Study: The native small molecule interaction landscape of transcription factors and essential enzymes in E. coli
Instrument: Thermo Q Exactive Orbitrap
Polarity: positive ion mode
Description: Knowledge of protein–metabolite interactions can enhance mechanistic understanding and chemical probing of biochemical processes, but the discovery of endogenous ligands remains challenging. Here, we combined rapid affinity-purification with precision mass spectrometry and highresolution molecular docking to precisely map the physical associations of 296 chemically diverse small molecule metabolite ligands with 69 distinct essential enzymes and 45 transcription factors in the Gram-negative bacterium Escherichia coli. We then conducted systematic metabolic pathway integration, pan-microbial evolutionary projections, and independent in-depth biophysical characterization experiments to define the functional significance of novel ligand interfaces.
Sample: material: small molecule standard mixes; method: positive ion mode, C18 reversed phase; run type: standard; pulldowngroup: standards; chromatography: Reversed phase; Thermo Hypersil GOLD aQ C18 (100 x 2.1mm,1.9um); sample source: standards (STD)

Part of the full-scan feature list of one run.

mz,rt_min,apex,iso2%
478.772,0.25,3.3e4,-
391.825,0.25,2.7e4,-
200.952,0.25,2.5e4,-
384.819,0.27,1.1e5,-
280.942,0.27,4.6e4,-
355.871,0.27,4.4e4,-
229.449,0.27,4.0e4,-
248.914,0.27,3.5e4,-
345.345,0.27,3.2e4,-
381.870,0.27,2.7e4,-
397.881,0.28,4.5e4,-
336.895,0.28,3.0e4,-
247.026,0.28,2.9e4,-
237.407,0.28,2.6e4,-
438.826,0.28,2.4e4,-
178.985,0.28,2.3e4,-
393.850,0.30,1.3e5,-
239.946,0.30,2.8e4,-
216.920,0.30,2.7e4,-
348.070,0.32,2.0e4,-
213.185,0.34,2.4e4,-
219.967,0.34,2.3e4,-
265.253,0.34,2.1e4,-
170.096,0.34,2.1e4,-
198.928,0.34,2.0e4,-
178.971,0.35,2.6e4,-
208.982,0.35,1.9e4,-
163.940,0.37,2.0e4,-
264.913,0.39,2.9e4,-
279.159,0.39,2.4e4,-
342.893,0.41,4.4e4,-
225.132,0.41,3.0e4,-
217.032,0.41,2.7e4,-
315.913,0.41,2.6e4,-
244.936,0.41,2.2e4,-
180.902,0.44,2.2e5,-
230.890,0.44,1.7e5,-
441.298,0.44,1.2e5,-
208.955,0.44,1.1e5,-
270.859,0.44,6.9e4,-
318.864,0.44,5.6e4,-
430.793,0.44,2.9e4,-
251.925,0.44,2.5e4,-
280.012,0.46,1.5e5,-
261.131,0.46,1.3e5,-
198.854,0.46,1.2e5,-
256.841,0.46,9.1e4,-
236.834,0.46,8.2e4,-
342.819,0.46,7.9e4,-
288.867,0.46,7.8e4,-
299.879,0.46,4.5e4,-
200.851,0.46,3.9e4,-
266.950,0.48,1.4e5,-
262.985,0.48,1.4e5,-
210.968,0.48,1.3e5,-
294.969,0.48,8.6e4,-
558.087,0.49,1.9e5,-
348.007,0.51,2.1e5,-
232.037,0.51,1.3e5,-
187.001,0.51,1.2e5,-
312.029,0.51,1.0e5,-
336.876,0.52,2.5e5,-
153.894,0.52,2.5e5,-
347.982,0.52,2.4e5,-
271.965,0.52,2.3e5,-
179.936,0.52,2.3e5,-
266.963,0.52,2.3e5,-
323.945,0.52,2.3e5,-
185.964,0.52,2.2e5,-
305.048,0.52,2.2e5,-
247.934,0.52,2.1e5,-
318.905,0.52,2.0e5,-
264.954,0.52,2.0e5,-
236.972,0.52,1.9e5,-
185.993,0.52,1.9e5,-
414.890,0.52,1.5e5,-
376.894,0.52,1.4e5,-
184.939,0.52,1.4e5,-
406.885,0.52,1.4e5,-
245.934,0.52,1.4e5,-
257.068,0.52,1.3e5,-
304.988,0.52,1.3e5,-
176.008,0.52,1.3e5,-
400.912,0.52,1.3e5,-
350.892,0.52,1.3e5,-
217.955,0.52,1.2e5,-
263.971,0.52,1.1e5,-
372.969,0.52,1.0e5,-
228.928,0.52,8.5e4,-
340.908,0.52,8.4e4,-
311.918,0.52,7.4e4,-
166.922,0.52,7.2e4,-
369.873,0.52,6.9e4,-
172.467,0.52,6.8e4,-
201.991,0.52,6.1e4,-
160.497,0.54,2.3e5,-
356.885,0.54,2.2e5,-
162.951,0.54,2.1e5,-
295.969,0.54,2.0e5,-
176.967,0.54,1.9e5,-
